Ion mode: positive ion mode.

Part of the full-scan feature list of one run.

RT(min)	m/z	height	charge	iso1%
16.79	564.209	1.7e1	-	-
16.80	550.186	3.4e1	-	-
16.80	359.238	1.8e1	-	-
16.80	250.178	1.6e1	-	-
16.80	157.086	1.2e1	-	-
16.80	539.540	1.2e1	-	-
16.80	173.078	9.6e0	-	-
16.80	515.432	7.1e0	-	-
16.81	646.618	2.1e1	-	-
16.81	112.019	1.3e1	-	-
16.82	591.576	2.0e1	-	-
16.82	215.125	1.8e1	-	-
16.83	588.545	2.1e1	-	-
16.83	615.565	1.9e1	-	-
16.83	600.558	1.8e1	-	-
16.83	103.956	1.7e1	-	-
16.83	695.648	9.3e0	-	-
16.84	524.523	2.6e1	-	-
16.84	676.653	2.4e1	-	-
16.84	537.508	2.2e1	-	-
16.84	575.511	2.1e1	-	-
16.84	672.638	2.0e1	-	-
16.84	217.100	1.4e1	-	-
16.84	705.604	6.6e0	-	-
16.84	622.612	3.0e1	-	-
16.84	691.689	1.0e1	-	-
16.84	641.610	9.1e0	-	-
16.85	616.580	3.1e1	1	58
16.85	618.587	3.1e1	-	-
16.85	602.568	2.6e1	-	-
16.86	648.654	2.7e1	-	-
16.86	243.890	7.7e0	-	-
16.87	550.541	2.6e1	-	-
16.87	631.588	2.3e1	-	-
16.87	539.523	2.1e1	-	-
16.87	629.565	1.4e1	-	-
16.87	139.988	9.1e0	-	-
16.87	444.346	5.1e0	-	-
16.88	589.543	2.4e1	-	-
16.88	535.506	1.8e1	-	-
16.88	626.655	1.8e1	-	-
16.88	688.660	1.6e1	-	-
16.88	798.671	1.1e1	-	-
16.88	136.026	9.1e0	-	-
16.89	692.678	1.9e1	-	-
16.89	600.541	1.9e1	-	-
16.89	643.592	1.8e1	-	-
16.89	129.991	1.3e1	-	-
16.89	584.488	1.2e1	-	-
16.89	378.333	5.1e0	-	-
16.90	580.578	3.5e1	-	-
16.90	604.574	3.3e1	-	-
16.90	579.553	2.5e1	-	-
16.90	661.619	1.5e1	-	-
16.90	215.133	1.4e1	-	-
16.90	670.616	1.2e1	-	-
16.90	105.960	1.2e1	-	-
16.90	112.087	1.0e1	-	-
16.90	578.564	3.4e1	-	-
16.90	554.566	3.0e1	-	-
16.90	182.192	3.0e1	-	-
16.90	596.616	2.7e1	-	-
16.90	124.091	1.3e1	-	-
16.91	568.589	2.9e1	-	-
16.91	170.100	1.0e1	-	-
16.92	524.527	2.2e1	-	-
16.92	672.650	1.9e1	-	-
16.92	512.519	1.6e1	-	-
16.92	506.451	7.0e0	-	-
16.93	540.547	2.3e1	-	-
16.93	569.576	1.9e1	-	-
16.93	149.021	1.7e1	-	-
16.93	522.507	1.4e1	-	-
16.93	651.622	1.3e1	-	-
16.93	147.933	1.2e1	-	-
16.93	528.558	9.1e0	-	-
16.93	521.494	8.2e0	-	-
16.94	606.592	3.4e1	-	-
16.94	538.535	2.6e1	-	-
16.94	664.665	2.3e1	-	-
16.94	534.496	2.2e1	-	-
16.94	656.608	1.7e1	-	-
16.94	792.694	6.1e0	-	-
16.95	596.599	2.9e1	-	-
16.95	217.111	2.3e1	-	-
16.95	666.691	2.0e1	-	-
16.95	537.515	1.7e1	-	-
16.95	634.618	3.5e1	-	-
16.95	552.549	3.2e1	-	-
16.96	595.604	2.1e1	-	-
16.96	443.339	1.9e1	-	-
16.96	457.338	7.1e0	-	-
16.97	578.571	3.3e1	-	-
16.97	646.632	2.6e1	-	-
16.97	619.601	2.3e1	-	-
16.97	624.637	2.2e1	-	-
16.97	570.607	1.1e1	-	-
16.97	500.506	5.1e0	-	-
16.98	677.666	3.4e1	-	-
16.98	338.523	1.1e1	-	-
